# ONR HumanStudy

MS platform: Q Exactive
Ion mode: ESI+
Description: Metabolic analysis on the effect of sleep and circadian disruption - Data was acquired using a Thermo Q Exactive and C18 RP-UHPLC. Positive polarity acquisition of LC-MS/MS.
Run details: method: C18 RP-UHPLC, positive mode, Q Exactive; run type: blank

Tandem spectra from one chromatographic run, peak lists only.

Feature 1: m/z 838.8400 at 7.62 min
+++ 33-100%: m/z 226.9514 90.9765 158.9639
++ 8-33%: m/z 294.9391 362.9329
+ 0-8%: m/z 430.9200 227.9578 775.8068 159.9686 366.6873

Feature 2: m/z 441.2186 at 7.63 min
+++ 33-100%: m/z 90.9766 373.2326 327.2261
++ 8-33%: m/z 59.0608 328.2354 158.9659 374.2417
+ 0-8%: m/z 140.1026 278.3469 84.9510 56.0349 51.9199

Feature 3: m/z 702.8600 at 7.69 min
+++ 33-100%: m/z 226.9513 90.9765 158.9639
++ 8-33%: m/z 362.9264
+ 0-8%: m/z 184.0732 294.9430 89.0605 73.0291 80.9484 430.9197 227.9578 133.0869 296.8683

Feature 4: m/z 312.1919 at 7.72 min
+++ 33-100%: m/z 248.9001 266.9106 192.9108 84.9597 220.9054 235.8700
++ 8-33%: m/z 263.8648 189.1134 148.0869 210.9211 238.9158 174.9001 290.9120 230.1398 267.9008 124.0871 107.0603 209.8914 230.8929 312.1917 265.9144 247.9071

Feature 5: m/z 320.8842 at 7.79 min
+++ 33-100%: m/z 84.9597 274.8528 252.8769 256.8980
++ 8-33%: m/z 212.9079 257.8785 226.8966 256.8455 274.9087 255.8828 275.8921 293.9030 102.9709 230.9183 276.8546 298.8629 113.9640 221.9175 258.8926 237.9106 208.8854 246.8597
